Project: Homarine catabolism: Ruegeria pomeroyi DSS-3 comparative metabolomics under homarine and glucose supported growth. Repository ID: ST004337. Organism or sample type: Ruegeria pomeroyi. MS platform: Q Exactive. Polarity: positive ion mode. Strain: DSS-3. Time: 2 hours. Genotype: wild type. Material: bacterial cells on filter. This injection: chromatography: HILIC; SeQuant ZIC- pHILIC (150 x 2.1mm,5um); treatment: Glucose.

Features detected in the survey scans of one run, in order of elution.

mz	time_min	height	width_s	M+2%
210.0584	0.10	1.8e5	4	-
223.0638	0.10	6.0e4	3	-
89.0603	0.10	5.5e4	6	-
100.0398	0.12	2.2e5	4	-
228.0688	0.12	1.8e5	5	-
115.0756	0.12	1.5e5	6	-
95.0190	0.12	1.4e5	15	-
113.0601	0.12	1.2e5	4	-
391.2844	0.12	1.2e5	14	-
95.0860	0.12	1.1e5	4	-
111.0444	0.12	1.1e5	5	-
111.0809	0.12	1.1e5	3	-
170.0271	0.12	1.1e5	4	-
97.0402	0.12	1.0e5	4	-
109.1016	0.12	7.4e4	4	-
81.0705	0.12	7.3e4	5	-
125.0964	0.12	7.0e4	6	-
107.0860	0.12	4.9e4	7	-
153.0906	0.12	2.7e4	8	-
121.1015	0.12	2.3e4	8	-
116.1073	0.13	1.6e5	4	-
139.0867	0.13	1.2e5	4	-
96.0813	0.13	1.2e5	4	-
166.0976	0.13	1.2e5	4	-
98.0969	0.13	1.1e5	4	-
113.0461	0.13	9.9e4	18	-
152.0820	0.13	9.3e4	4	-
115.1233	0.13	8.8e4	10	-
125.1075	0.13	8.6e4	5	-
110.0605	0.13	8.3e4	4	-
157.0973	0.13	8.2e4	4	-
155.0815	0.13	7.4e4	4	-
132.1020	0.13	7.2e4	5	-
156.1497	0.13	7.1e4	8	-
130.0864	0.13	7.0e4	5	-
150.1027	0.13	6.7e4	5	-
128.0708	0.13	6.2e4	4	-
96.0449	0.13	6.0e4	6	-
153.0660	0.13	5.8e4	4	-
128.1072	0.13	4.5e4	3	-
139.0180	0.13	4.4e4	6	-
143.1181	0.13	4.3e4	4	-
126.0551	0.13	4.2e4	5	-
152.0707	0.13	4.0e4	4	-
167.0816	0.13	3.3e4	4	-
100.0762	0.15	2.2e5	15	-
102.0666	0.15	1.4e5	18	-
88.0511	0.15	1.4e5	31	-
259.1476	0.15	1.1e5	5	-
130.0612	0.15	1.0e5	10	-
177.0547	0.15	7.4e4	6	-
223.0966	0.15	6.0e4	9	-
173.2013	0.15	5.9e4	7	-
396.3951	0.15	4.9e4	8	-
268.1545	0.15	3.6e4	6	-
257.1531	0.16	8.1e4	12	-
167.1543	0.16	5.9e4	24	-
75.0942	0.16	3.2e4	14	-
312.2294	0.16	2.8e4	14	-
329.2798	0.16	2.6e4	61	-
520.3554	0.18	1.1e5	14	-
428.2756	0.18	4.4e4	36	-
358.2335	0.18	3.4e4	26	-
117.1138	0.18	2.6e4	11	-
297.1921	0.18	2.3e4	13	-
201.2326	0.18	2.2e4	18	-
270.1481	0.20	3.7e4	17	-
286.2124	0.20	3.3e4	39	-
708.5113	0.20	2.7e4	38	-
367.3320	0.20	1.6e4	17	-
60.0582	0.21	5.5e4	9	-
198.1489	0.23	3.4e4	64	-
533.3504	0.23	1.8e4	14	-
199.1806	0.25	2.1e4	8	-
107.9672	0.26	2.4e4	59	-
136.0216	0.28	1.2e5	32	-
106.0655	0.28	2.5e4	34	-
94.0656	0.30	1.8e5	36	-
296.0455	0.30	7.9e4	29	-
90.0919	0.31	1.3e5	5	-
136.0758	0.31	6.3e4	60	-
89.1079	0.31	3.3e4	56	-
112.1124	0.31	2.1e4	49	-
91.0508	0.33	1.7e5	59	-
60.0582	0.34	5.7e4	43	-
273.2537	0.37	4.0e4	40	-
78.9563	0.37	2.6e4	39	-
133.0635	0.38	2.3e4	14	-
165.1468	0.38	2.0e4	62	-
128.9536	0.40	1.3e5	56	-
130.0653	0.40	1.7e4	41	-
198.1279	0.41	3.1e4	63	-
475.2972	0.41	1.8e4	60	-
309.0408	0.48	1.9e4	32	-
709.5143	0.48	1.7e4	31	-
192.1384	0.48	1.6e4	61	-
343.2954	0.50	4.1e4	62	-
144.9275	0.51	5.7e4	56	-
133.0635	0.53	2.3e4	11	-
438.3788	0.53	1.7e4	51	-
164.0668	0.56	1.8e4	56	-
149.1174	0.58	1.8e4	58	-
164.1365	0.63	2.0e4	62	-
212.0328	0.68	1.7e4	54	-
162.1107	0.70	2.2e4	59	-
133.0635	0.71	2.2e4	15	-
193.0949	0.71	1.9e4	33	-
243.2068	0.74	2.7e4	62	-
95.0245	0.79	1.3e5	52	-
275.1171	0.81	2.3e4	8	-
81.0453	0.84	1.1e5	6	-
275.1753	0.84	1.8e4	40	-
191.1108	0.86	2.2e4	58	-
493.3271	0.87	2.1e4	61	-
165.1387	0.87	1.8e4	61	-
235.0805	0.89	2.6e4	45	-
112.0873	0.95	2.2e5	4	-
97.0765	0.95	1.9e5	7	-
103.0870	0.95	1.0e5	4	-
89.0715	0.95	1.0e5	4	-
117.0662	0.95	9.4e4	4	-
137.0822	0.95	6.9e4	4	-
128.0820	0.95	6.6e4	4	-
116.0821	0.95	6.0e4	6	-
115.0869	0.95	5.5e4	4	-
145.0972	0.95	5.2e4	7	-
155.0928	0.95	4.6e4	7	-
136.0870	0.95	4.1e4	8	-
141.0770	0.95	4.1e4	8	-
154.0975	0.95	4.1e4	7	-
142.0975	0.95	4.0e4	6	-
170.0925	0.95	4.0e4	9	-
139.0978	0.95	3.9e4	7	-
169.1085	0.95	3.9e4	8	-
131.0817	0.95	3.6e4	7	-
99.0670	0.95	3.4e4	5	-
167.0929	0.95	2.9e4	5	-
179.0927	0.95	2.6e4	8	-
129.1024	0.95	2.6e4	7	-
149.0822	0.95	2.2e4	10	-
168.1133	0.95	2.0e4	11	-
165.0772	0.95	2.0e4	3	-
108.0560	0.95	1.9e4	20	-
123.0667	0.95	1.8e4	9	-
166.0976	0.95	1.7e4	9	-
332.1856	0.97	2.0e4	46	-
106.0866	0.99	8.3e4	69	-
261.1210	0.99	5.4e4	37	-
229.1992	0.99	2.1e4	39	-
234.1853	1.00	2.2e4	47	-
138.1027	1.00	1.8e4	14	-
175.1230	1.02	6.5e4	65	-
112.0509	1.02	5.8e4	24	-
163.0754	1.04	1.8e4	62	-
256.1656	1.05	2.6e4	30	-
134.0966	1.05	2.0e4	55	-
316.1883	1.07	2.9e4	29	-
164.1071	1.07	1.7e4	60	-
192.1748	1.08	2.3e4	61	-
115.0950	1.08	1.7e4	59	-
240.1423	1.10	4.8e4	63	-
172.0968	1.12	1.8e4	25	-
91.0508	1.13	1.2e5	7	-
172.1161	1.15	6.6e4	65	-
212.1435	1.15	4.1e4	63	-
315.3006	1.15	2.8e4	62	-
158.1540	1.16	2.9e4	57	-
107.0706	1.16	2.3e4	49	-
225.2074	1.18	8.1e4	65	-
384.3584	1.18	3.2e4	63	-
848.6322	1.20	9.0e4	8	-
453.2375	1.21	1.8e5	8	-
426.2155	1.21	1.1e5	9	-
433.3317	1.21	9.0e4	8	-
888.4435	1.21	8.9e4	6	-
699.3631	1.21	8.2e4	4	-
700.3742	1.21	8.2e4	5	-
250.0510	1.21	8.0e4	65	-
730.5311	1.23	1.6e5	12	-
668.3477	1.23	1.3e5	9	-
541.2910	1.23	1.3e5	7	-
540.3737	1.23	1.1e5	12	-
586.4154	1.23	1.1e5	15	-
554.3890	1.23	9.2e4	5	-
93.0408	1.23	8.5e4	96	-
588.2768	1.23	6.8e4	4	-
62.9825	1.23	6.0e4	61	-
180.1594	1.23	5.8e4	70	-
600.4305	1.24	1.6e5	9	-
570.4215	1.24	1.3e5	8	-
551.2707	1.24	1.3e5	20	-
694.3272	1.24	1.1e5	12	-
644.4564	1.24	1.1e5	9	-
772.3946	1.24	1.1e5	7	-
512.3223	1.24	8.6e4	8	-
572.4013	1.24	7.8e4	6	-
492.3239	1.24	7.3e4	67	-
123.9053	1.24	5.3e4	6	-
482.3329	1.26	2.1e5	9	-
790.5878	1.26	2.0e5	8	-
252.1659	1.26	1.2e5	11	-
658.2897	1.26	1.1e5	13	-
564.7904	1.26	1.0e5	14	-
278.1856	1.26	9.5e4	9	-
485.3540	1.26	8.3e4	10	-
390.2225	1.27	2.1e5	13	-
600.3208	1.27	1.7e5	10	-
506.3494	1.27	1.6e5	15	-
656.3489	1.27	1.2e5	8	-
589.2248	1.27	1.1e5	8	-
713.3413	1.27	9.8e4	11	-
658.4720	1.27	9.7e4	8	-
504.3347	1.27	9.5e4	8	-
452.2846	1.27	7.9e4	6	-
528.3743	1.29	1.9e5	14	-
496.3478	1.29	1.8e5	11	-
410.2748	1.29	1.8e5	18	-
596.2913	1.29	1.6e5	15	-
468.3169	1.29	1.5e5	9	-
446.2919	1.29	1.5e5	9	-
508.2383	1.29	1.3e5	15	-
73.0403	1.29	1.3e5	78	-
444.2226	1.29	1.1e5	16	-
564.3910	1.29	8.2e4	18	-
106.0529	1.29	8.2e4	18	-
220.1332	1.29	8.1e4	38	-
482.3694	1.29	8.1e4	5	-
95.0245	1.30	1.6e5	119	-
458.2530	1.30	1.4e5	10	-
334.1777	1.30	1.3e5	15	-
427.3094	1.30	1.2e5	18	-
402.2655	1.30	1.1e5	16	-
588.3141	1.30	1.1e5	20	-
462.3235	1.30	1.0e5	14	-
571.8336	1.30	1.0e5	8	-
226.1590	1.30	6.5e4	15	-
460.3080	1.30	6.0e4	9	-
542.3896	1.32	2.0e5	12	-
394.2434	1.32	1.9e5	20	-
448.3079	1.32	1.6e5	13	-
404.2818	1.32	1.4e5	13	-
415.2112	1.32	1.4e5	15	-
432.2747	1.32	1.1e5	15	-
410.2524	1.32	8.8e4	11	-
424.3054	1.32	8.2e4	11	-
123.9504	1.32	5.6e4	5	-
450.2335	1.33	2.2e5	17	-
540.3017	1.33	2.1e5	15	-
243.6846	1.33	1.7e5	8	-
514.3585	1.33	1.6e5	17	-
91.0296	1.33	1.4e5	502	-
602.3024	1.33	1.3e5	4	-
512.3439	1.33	1.2e5	11	-
454.3009	1.33	1.1e5	18	-
434.2206	1.33	9.4e4	16	-
368.3008	1.33	5.9e4	16	-
424.3264	1.35	1.4e5	20	-
444.3436	1.35	1.3e5	17	-
430.2434	1.35	9.2e4	13	-
432.3121	1.35	9.0e4	12	-
294.2062	1.35	8.5e4	51	-
322.2377	1.35	8.3e4	6	-
374.2707	1.35	6.7e4	8	-
164.1434	1.37	1.9e5	128	-
538.2860	1.37	1.7e5	17	-
681.3453	1.37	1.2e5	14	-
425.3106	1.37	1.1e5	20	-
466.2279	1.37	7.9e4	10	-
439.3091	1.37	7.1e4	19	-
432.2375	1.38	2.0e5	16	-
366.2848	1.38	1.8e5	18	-
473.2644	1.38	1.4e5	17	-
426.1972	1.38	1.1e5	13	-
486.3642	1.38	9.4e4	10	-
516.3736	1.38	8.8e4	16	-
346.2388	1.38	8.4e4	16	-
299.1640	1.38	7.8e4	22	-
574.4149	1.38	7.7e4	10	-
246.1983	1.38	7.6e4	18	-
315.1958	1.38	6.3e4	11	-
84.0643	1.40	1.5e5	287	-
301.1797	1.40	1.4e5	16	-
410.1658	1.40	1.2e5	7	-
271.1691	1.40	1.1e5	20	-
285.1847	1.40	1.0e5	19	-
390.7245	1.40	1.0e5	15	-
336.2168	1.40	8.6e4	21	-
397.1470	1.40	7.6e4	11	-
350.2318	1.40	7.6e4	22	-
303.1586	1.40	6.9e4	14	-
279.1953	1.40	5.8e4	15	-
313.1789	1.40	5.2e4	11	-
628.2809	1.41	1.7e5	9	-
390.2655	1.41	1.0e5	15	-
318.2063	1.41	9.9e4	11	-
589.2886	1.41	9.8e4	24	-
226.8764	1.41	8.8e4	6	-
346.2016	1.41	8.1e4	22	-
471.2630	1.41	7.9e4	11	-
454.2546	1.41	7.7e4	6	-
587.3097	1.43	1.9e5	19	-
308.2065	1.43	1.8e5	16	-
300.2168	1.43	1.0e5	15	-
330.2272	1.43	7.0e4	13	-
470.2242	1.43	6.8e4	8	-
343.1000	1.44	2.2e5	6	-
410.2023	1.44	1.8e5	17	-
81.0454	1.44	1.4e5	128	-
366.1759	1.44	1.4e5	10	-
360.2381	1.44	1.3e5	16	-
396.2593	1.44	1.3e5	16	-
384.2586	1.44	1.1e5	14	-
630.2970	1.44	1.0e5	18	-
304.1471	1.44	1.0e5	15	-
190.0499	1.44	9.4e4	20	-
426.2330	1.44	9.1e4	28	-
428.2856	1.44	8.6e4	17	-
273.1484	1.44	6.7e4	18	-
444.3166	1.44	6.6e4	16	-
329.1741	1.44	6.2e4	8	-
283.1692	1.44	5.8e4	18	-
307.1903	1.44	5.0e4	10	-
336.1650	1.46	2.2e5	17	-
456.3170	1.46	2.2e5	13	-
325.1256	1.46	1.8e5	12	-
352.1965	1.46	1.7e5	23	-
332.2218	1.46	1.0e5	15	-
60.0582	1.46	9.5e4	243	-
223.1692	1.46	8.9e4	19	-
352.2113	1.46	8.7e4	16	-
504.3363	1.46	8.3e4	19	-
378.2273	1.46	7.6e4	10	-
305.2112	1.46	7.0e4	16	-
267.1953	1.46	6.9e4	17	-
255.1588	1.46	5.9e4	6	-
75.1005	1.46	5.6e4	147	-
310.1648	1.46	5.4e4	13	-
294.2272	1.46	4.3e4	9	-
140.0819	1.47	1.8e5	5	-
512.2705	1.47	1.6e5	23	-
112.0873	1.47	1.4e5	4	-
298.2012	1.47	1.2e5	19	-
600.2848	1.47	9.9e4	13	-
277.1796	1.47	7.2e4	12	-
138.0663	1.47	7.0e4	6	-
334.2008	1.47	7.0e4	22	-
292.1905	1.47	6.6e4	8	-
312.2169	1.47	6.3e4	10	-
394.2206	1.47	4.6e4	9	-
253.1797	1.49	9.5e4	17	-
488.3428	1.49	7.8e4	17	-
413.2935	1.49	7.8e4	7	-
269.1537	1.49	7.4e4	15	-
287.2005	1.49	7.3e4	20	-
239.1641	1.49	7.2e4	11	-
289.1797	1.49	7.0e4	14	-
382.2074	1.50	1.4e5	17	-
336.2017	1.50	1.1e5	19	-
159.0652	1.50	1.1e5	11	-
332.1863	1.50	1.0e5	23	-
95.0860	1.50	9.6e4	22	-
287.1638	1.50	8.7e4	21	-
330.2067	1.50	8.1e4	17	-
171.1380	1.50	7.3e4	20	-
227.2004	1.50	6.4e4	15	-
284.1858	1.50	6.4e4	11	-
286.2377	1.50	6.1e4	8	-
257.1535	1.50	5.9e4	13	-
191.1642	1.50	5.6e4	7	-
123.9490	1.50	5.4e4	7	-
106.0529	1.50	5.4e4	10	-
362.1810	1.50	4.2e4	7	-
293.1382	1.52	2.2e5	22	-
308.1703	1.52	2.0e5	16	-
195.1380	1.52	1.9e5	16	-
307.2112	1.52	1.4e5	16	-
303.1954	1.52	1.3e5	25	-
458.3328	1.52	1.3e5	16	-
378.2122	1.52	9.2e4	21	-
237.1849	1.52	8.9e4	13	-
285.1483	1.52	8.7e4	15	-
221.1537	1.52	8.6e4	15	-
474.3273	1.52	8.4e4	18	-
249.1484	1.52	8.4e4	5	-
258.2064	1.52	7.9e4	19	-
275.1640	1.52	7.6e4	13	-
315.1590	1.52	7.5e4	16	-
230.2478	1.52	7.1e4	114	-
272.2218	1.52	6.8e4	10	-
255.1954	1.52	6.5e4	19	-
205.1222	1.52	6.2e4	6	-
510.2538	1.52	6.1e4	8	-
197.1536	1.52	6.0e4	12	-
226.1590	1.52	6.0e4	10	-
424.2174	1.52	6.0e4	18	-
398.2389	1.52	5.9e4	11	-
226.8714	1.52	5.8e4	6	-
330.1910	1.52	5.7e4	16	-
263.1641	1.52	5.2e4	9	-
225.1847	1.52	4.4e4	9	-
